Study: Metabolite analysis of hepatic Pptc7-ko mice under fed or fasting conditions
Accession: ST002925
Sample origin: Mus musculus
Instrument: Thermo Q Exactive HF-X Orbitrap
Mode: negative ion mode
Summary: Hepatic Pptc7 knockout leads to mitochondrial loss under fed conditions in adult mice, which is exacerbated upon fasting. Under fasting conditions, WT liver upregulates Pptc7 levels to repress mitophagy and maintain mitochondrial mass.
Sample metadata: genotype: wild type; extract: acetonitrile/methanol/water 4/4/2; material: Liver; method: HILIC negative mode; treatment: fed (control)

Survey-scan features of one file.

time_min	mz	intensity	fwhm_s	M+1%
0.43	321.2101	5.1e6	2	-
0.43	551.3055	1.2e6	2	-
0.43	404.0694	8.2e5	5	-
0.43	367.2305	6.3e5	4	-
0.44	328.0537	4.8e6	2	-
0.44	491.3195	4.1e6	2	-
0.44	244.8968	3.7e6	28	-
0.44	229.0536	2.8e6	2	-
0.44	550.2815	2.6e6	2	-
0.44	461.2727	2.0e6	2	-
0.44	204.0880	1.7e6	2	-
0.44	116.0244	1.5e6	11	-
0.44	85.9985	9.7e5	11	-
0.44	365.0331	7.0e5	2	-
0.44	535.2732	6.3e5	3	-
0.44	278.0667	5.5e5	3	-
0.44	479.2833	4.4e6	4	27
0.44	511.2730	3.3e6	4	-
0.44	483.3150	3.0e6	2	-
0.44	224.0560	2.6e6	2	-
0.44	347.1505	2.4e6	2	-
0.44	464.2708	2.1e6	4	-
0.44	158.9381	1.5e6	35	-
0.44	565.2829	8.3e5	3	-
0.44	407.2619	6.5e5	3	-
0.44	475.2484	6.2e5	2	-
0.44	255.9599	5.7e5	27	-
0.45	437.2574	4.5e6	2	-
0.45	275.0051	4.4e6	3	-
0.45	167.9308	8.4e5	32	-
0.46	91.0210	2.6e6	3	-
0.46	586.4506	2.4e6	2	-
0.46	509.3303	2.4e6	4	-
0.46	209.0848	2.2e6	2	-
0.46	276.0002	2.2e6	3	-
0.46	495.3143	1.8e6	3	-
0.46	240.0588	1.6e6	4	-
0.46	584.2610	1.4e6	2	-
0.46	553.3196	1.4e6	2	-
0.46	493.2996	1.4e6	2	-
0.46	600.4665	1.2e6	2	-
0.46	407.2471	1.2e6	3	-
0.46	507.3146	1.0e6	3	-
0.46	146.9075	7.9e5	29	-
0.46	132.8669	7.9e5	4	-
0.46	197.9625	7.2e5	28	-
0.46	93.0003	7.1e5	3	-
0.47	630.4795	4.6e6	3	32
0.47	162.9815	3.7e6	31	-
0.47	305.9391	3.7e6	3	-
0.47	443.2468	3.4e6	2	-
0.47	572.4350	3.2e6	3	-
0.47	473.3057	2.6e6	2	-
0.47	156.9976	2.2e6	29	-
0.47	489.3012	2.2e6	3	-
0.47	453.2527	2.1e6	2	-
0.47	475.3218	2.1e6	2	-
0.47	398.2085	1.7e6	4	-
0.47	149.0086	1.4e6	2	-
0.47	224.0272	1.4e6	4	-
0.47	273.0437	1.3e6	2	-
0.47	489.2774	1.3e6	4	-
0.47	446.2576	1.3e6	3	-
0.47	217.8777	1.3e6	6	-
0.47	581.2793	9.6e5	3	-
0.47	225.0247	8.5e5	3	-
0.47	241.1440	6.7e5	4	-
0.48	214.1266	5.0e6	2	-
0.48	734.4123	4.6e6	2	-
0.48	449.1804	4.1e6	2	29
0.48	567.2999	3.9e6	2	45
0.48	333.1523	3.4e6	3	-
0.48	337.1852	3.3e6	3	-
0.48	174.9538	2.7e6	30	-
0.48	408.2058	2.6e6	2	-
0.48	284.0087	2.5e6	3	-
0.48	260.1290	1.9e6	3	-
0.48	247.1700	1.9e6	3	-
0.48	317.1540	1.4e6	2	-
0.48	291.1604	1.4e6	2	-
0.48	323.1683	1.4e6	2	-
0.48	117.9276	1.1e6	31	-
0.48	315.0753	7.1e5	3	-
0.48	234.9753	6.4e5	6	-
0.49	188.1107	5.2e6	2	-
0.49	361.1865	4.2e6	2	-
0.49	371.1534	2.7e6	3	-
0.49	339.1251	2.4e6	2	-
0.49	400.2236	2.3e6	3	-
0.49	349.9829	2.2e6	3	-
0.49	281.1424	2.1e6	2	-
0.49	253.0890	1.9e6	3	-
0.49	314.0524	1.8e6	3	-
0.49	543.2963	1.7e6	3	-
0.49	497.3302	1.7e6	3	-
0.49	373.0444	1.0e6	3	-
0.49	539.2676	9.4e5	3	-
0.49	299.0262	9.3e5	3	-
0.49	287.9942	9.3e5	9	-
0.49	240.0511	7.1e5	6	-
0.50	289.6423	4.6e6	3	-
0.50	268.0140	3.1e6	3	-
0.50	371.9650	2.9e6	2	-
0.50	491.1952	2.9e6	2	-
0.50	243.9774	2.8e6	4	-
0.50	166.9775	2.4e6	2	-
0.50	290.2774	2.3e6	2	-
0.50	425.2210	2.1e6	2	-
0.50	167.0373	1.1e6	4	-
0.50	276.9425	8.5e5	30	-
0.50	569.3147	4.6e6	4	54
0.50	653.3015	4.4e6	2	-
0.50	173.9566	4.3e6	6	-
0.50	293.9535	3.6e6	3	-
0.50	413.1990	2.2e6	3	-
0.50	303.9986	1.7e6	2	-
0.50	529.3174	1.5e6	3	-
0.50	514.2926	1.3e6	5	-
0.50	187.0063	1.3e6	3	-
0.50	155.9460	1.1e6	30	-
0.50	393.0646	9.9e5	2	-
0.50	156.9433	9.2e5	26	-
0.51	210.0765	3.3e6	2	-
0.51	153.0185	2.0e6	4	-
0.51	428.2471	1.4e6	4	-
0.51	397.3073	1.4e6	2	-
0.51	416.2840	1.2e6	2	-
0.51	343.2849	1.0e6	3	-
0.52	365.2672	3.6e6	3	-
0.52	412.2529	2.8e6	2	-
0.52	379.2514	2.5e6	3	-
0.52	430.2628	2.1e6	2	-
0.52	464.2673	1.6e6	2	-
0.52	247.0099	9.3e5	2	-
0.53	267.2328	5.2e6	3	-
0.53	317.2117	5.0e6	2	-
0.53	346.1686	4.3e6	2	-
0.53	513.2890	4.3e6	5	-
0.53	395.2910	4.3e6	3	-
0.53	228.0000	3.6e6	4	-
0.53	289.1791	3.6e6	4	-
0.53	222.0925	2.9e6	3	-
0.53	274.2745	2.9e6	3	-
0.53	458.2369	2.1e6	3	-
0.53	313.2188	1.9e6	2	-
0.53	216.9662	1.7e6	2	-
0.53	79.9562	1.3e6	4	-
0.54	273.6915	5.3e6	3	-
0.54	630.4842	4.9e6	2	-
0.54	277.9765	2.1e6	2	-
0.54	355.1582	1.9e6	5	-
0.54	243.9597	1.3e6	2	-
0.54	522.3254	9.1e5	3	-
0.55	269.2119	4.6e6	3	-
0.55	223.1698	3.6e6	2	-
0.55	374.9387	2.8e6	4	-
0.55	319.2274	1.9e6	2	-
0.56	299.2586	4.4e6	3	-
0.56	295.2275	4.3e6	3	-
0.56	112.6270	3.7e6	3	-
0.56	112.6904	3.3e6	2	-
0.56	113.2798	3.3e6	3	-
0.56	98.9480	2.5e6	3	-
0.56	559.4714	2.1e6	3	-
0.56	93.0335	1.8e6	5	-
0.56	359.2806	1.3e6	3	-
0.56	531.3326	1.3e6	3	-
0.56	337.0385	3.0e6	4	-
0.56	490.2629	2.8e6	2	-
0.56	121.0286	2.3e6	2	-
0.57	212.0050	5.2e6	3	-
0.57	494.2943	4.9e6	4	-
0.57	525.2303	3.8e6	2	-
0.57	796.5214	1.7e6	3	-
0.58	171.1018	2.6e6	2	-
0.58	485.3273	2.5e6	3	-
0.58	371.2438	2.3e6	2	-
0.58	236.1049	2.1e6	2	-
0.58	209.1540	2.0e6	2	-
0.58	483.3115	1.7e6	2	-
0.58	185.1175	1.1e6	2	-
0.59	619.2888	3.3e6	2	32
0.59	135.0441	2.1e6	6	-
0.59	128.0343	1.5e6	4	-
0.59	208.9728	8.3e5	4	-
0.59	435.2691	6.8e5	3	-
0.59	376.2509	6.8e5	3	-
0.60	235.9731	2.3e6	4	-
0.60	123.9011	1.9e6	12	-
0.60	201.0248	1.3e6	4	-
0.60	120.0372	8.0e5	8	-
0.60	186.1128	6.0e5	5	-
0.60	412.1307	5.4e5	2	-
0.61	156.9899	5.0e6	5	-
0.61	217.0024	1.8e6	4	-
0.61	286.9505	1.6e6	5	-
0.61	127.0002	1.2e6	4	-
0.61	201.9175	1.1e6	4	-
0.61	125.8992	6.8e5	4	-
0.61	166.9928	5.9e5	4	-
0.61	203.9156	5.4e5	3	-
0.62	223.0194	4.0e6	5	-
0.62	124.0006	3.4e6	5	-
0.62	73.0284	1.9e6	6	-
0.62	599.2618	1.6e6	4	32
0.62	305.0227	1.4e6	5	-
0.62	678.2907	1.4e6	4	38
0.62	146.9074	8.5e5	4	-
0.63	116.9714	6.7e5	17	-
0.63	358.9457	6.0e5	4	-
0.63	387.0259	5.4e5	3	-
0.63	130.9430	4.7e6	2	-
0.63	108.9951	1.2e6	5	-
0.63	91.0291	1.1e6	5	-
0.63	360.1295	8.5e5	4	-
0.63	870.5258	7.3e5	3	68
0.63	218.9577	5.9e5	8	-
0.64	169.0165	4.8e6	7	-
0.64	740.5223	3.8e6	7	39
0.64	760.4918	3.8e6	5	-
0.64	235.9531	3.5e6	10	-
0.64	736.4917	3.4e6	5	33
0.64	94.9795	3.2e6	5	-
0.64	109.0285	3.2e6	4	-
0.64	782.4981	2.8e6	4	40
0.64	832.5114	2.4e6	3	-
0.64	714.5078	2.4e6	6	51
0.64	844.5106	2.1e6	5	52
0.64	186.9727	1.9e6	5	-
0.64	647.3434	1.7e6	5	-
0.64	599.3197	1.6e6	6	-
0.64	856.5106	1.5e6	5	-
0.64	742.5378	1.4e6	7	-
0.64	722.5124	1.4e6	4	34
0.64	786.5058	1.4e6	5	60
0.64	333.1106	1.2e6	4	-
0.64	365.2327	1.2e6	7	-
0.64	888.5656	1.0e6	4	-
0.64	748.5267	9.7e5	5	-
0.64	830.4952	7.8e5	3	-
0.64	286.9114	6.7e5	3	-
0.64	712.4916	6.4e5	13	51
0.64	848.5403	6.3e5	6	-
0.64	330.9633	6.3e5	8	-
0.64	148.9692	6.2e5	10	-
0.64	595.2893	5.9e5	4	-
0.64	571.2883	5.8e5	3	-
0.67	246.9399	2.3e6	6	-
0.67	101.0010	1.7e6	11	-
0.67	761.4956	1.7e6	12	-
0.67	437.2401	1.5e6	10	24
0.67	792.5490	8.5e5	4	-
0.67	432.2207	8.2e5	4	-
0.67	743.5421	7.3e5	6	-
0.67	828.4794	6.2e5	7	-
0.67	318.0107	5.6e5	6	-
0.67	723.4800	5.4e5	5	-
0.68	113.2793	1.5e6	3	-
0.68	358.9622	1.4e6	4	-
0.68	355.9876	8.2e5	3	-
0.68	112.6270	7.9e5	4	-
0.68	112.3730	6.2e5	3	-
0.69	112.6904	1.8e6	4	-
0.69	273.6895	8.8e5	2	-
0.69	274.2762	6.8e5	4	-
0.69	397.8885	6.0e5	4	-
0.69	172.9399	2.3e6	4	-
0.69	363.0177	1.7e6	4	-
0.69	299.2588	8.0e5	4	-
0.69	210.9620	6.6e5	6	-
0.69	213.9365	6.2e5	4	-
0.70	213.9632	4.0e6	4	-
0.70	295.2275	7.7e5	5	-
0.70	112.4319	6.8e5	5	-
0.70	112.1059	5.4e5	3	-
0.71	115.9195	1.4e6	9	-
0.71	134.8936	1.1e6	6	-
0.71	101.9328	9.9e5	8	-
0.71	157.1225	9.5e5	4	-
0.71	241.0867	5.4e5	3	-
0.72	333.0071	4.3e6	4	16
0.72	135.9700	3.2e6	37	-
0.72	627.4991	1.3e6	3	48
0.72	271.2277	1.3e6	7	-
0.72	88.0394	7.9e5	48	-
0.72	131.9433	7.2e5	9	-
0.72	132.9225	5.9e5	10	-
0.72	313.1807	5.7e5	3	-
0.73	105.9191	2.8e6	3	-
0.73	103.9199	1.3e6	3	-
0.73	483.3114	1.2e6	3	-
0.73	485.2823	1.1e6	10	24
0.73	406.0211	1.1e6	4	-
0.73	271.2066	9.7e5	3	-
0.73	343.0255	8.0e5	4	-
0.74	202.0537	2.2e6	4	-
0.74	204.9805	1.9e6	3	-
0.74	228.0006	1.6e6	3	-
0.74	173.9859	1.1e6	3	-
0.74	320.6700	8.2e5	4	-
0.74	140.9853	7.1e5	12	-
0.74	107.9192	5.8e5	2	-
0.75	202.0173	2.0e6	4	-
0.75	372.1847	8.5e5	3	-
0.75	273.9672	6.8e5	3	-
0.76	158.9515	1.4e6	4	-
0.76	252.0366	9.9e5	3	-
0.76	313.2383	5.7e5	6	-
0.77	192.9805	8.3e5	9	-
0.77	351.0904	7.5e5	3	-
0.77	182.0451	1.3e6	4	-
0.77	485.3271	9.4e5	5	39
0.77	115.0754	8.3e5	9	-
0.77	96.0080	7.2e5	6	-
0.77	365.9601	6.2e5	6	-
0.78	435.2022	1.8e6	4	22
0.78	865.5023	1.4e6	4	-
0.78	333.2070	1.2e6	5	-
0.78	257.9898	1.1e6	8	-
0.79	499.3085	4.8e6	4	38
0.79	370.8685	4.1e6	13	26
0.79	173.9567	3.4e6	51	14
0.79	174.9539	2.3e6	56	-
0.79	236.1050	2.2e6	3	-
0.79	208.9340	2.1e6	15	-
0.79	171.1019	1.9e6	13	-
0.79	221.1543	1.6e6	4	-
0.79	336.9094	1.6e6	51	16
0.79	127.0139	1.5e6	3	-
0.79	305.0229	1.4e6	14	-
0.79	188.0380	1.2e6	4	-
0.79	351.2200	1.2e6	13	-
0.79	457.3324	1.1e6	4	-
0.79	494.2947	9.5e5	3	32
0.79	819.5181	9.4e5	4	-
0.79	155.9460	9.1e5	44	-
0.79	210.9311	8.6e5	9	-
0.79	287.9942	8.0e5	12	-
0.79	130.9563	7.5e5	10	-
0.79	352.8576	7.2e5	13	-
0.79	253.0502	7.0e5	8	-
0.79	379.2518	6.3e5	11	-
0.79	268.0141	6.1e5	3	-
0.79	365.2669	5.9e5	13	-
0.80	232.9786	5.1e6	50	-
0.80	476.2475	1.3e6	5	26
0.80	487.3427	1.2e6	4	32
0.80	247.0279	1.1e6	3	-
0.80	817.5028	8.4e5	4	50
0.80	426.1955	7.0e5	4	-
0.80	252.1272	6.8e5	5	-
0.80	492.2788	6.6e5	9	-
0.80	503.2684	6.1e5	4	-
0.81	84.9501	4.0e6	23	-
0.81	101.0234	1.0e6	7	-
0.81	207.0116	9.3e5	3	-
0.82	248.9386	2.4e6	4	-
0.82	180.0329	6.5e5	6	-
0.82	474.2327	6.3e5	4	-
0.83	181.9910	3.7e6	4	8
0.83	482.2945	2.0e6	4	21
0.83	396.9304	1.2e6	52	-
0.83	455.3167	7.7e5	8	33
0.83	335.2226	6.0e5	12	-
0.83	336.9636	5.7e5	51	-
0.84	254.9607	3.4e6	58	-
0.84	253.1442	7.8e5	12	-
0.84	276.9427	7.0e5	51	-
0.84	396.8761	6.6e5	51	-
0.85	248.0053	1.4e6	3	-
0.85	203.9966	9.0e5	5	-
0.85	83.0240	7.5e5	10	-
0.86	209.1541	6.6e5	11	-
0.86	137.0235	3.2e6	7	-
0.86	139.9778	1.1e6	3	-
0.87	142.9523	4.8e6	3	-
0.87	138.9397	3.0e6	3	-
0.87	157.9000	2.4e6	3	-
0.87	193.9498	1.1e6	3	-
0.87	233.8970	7.2e5	4	-
0.88	178.8797	5.0e6	6	-
0.88	180.8782	1.9e6	6	-
0.88	364.0859	1.7e6	4	24
0.89	236.0594	3.9e6	8	9
0.89	212.0051	3.3e6	9	-
0.89	90.0009	2.1e6	4	-
0.89	340.1180	7.5e5	2	-
0.90	311.0608	2.3e6	4	10
0.90	186.0513	1.9e6	3	-
0.90	314.0354	1.9e6	3	-
0.90	154.0249	1.0e6	3	-
0.91	188.0016	5.1e6	3	7
0.91	349.9830	2.2e6	6	13
0.91	393.0647	1.8e6	6	22
0.91	227.9824	1.0e6	9	-
0.91	206.9965	6.9e5	4	-
0.91	279.9952	6.7e5	3	-
0.92	249.0072	1.0e6	4	-
0.92	341.1603	9.5e5	4	-
0.92	236.8715	7.5e5	4	-
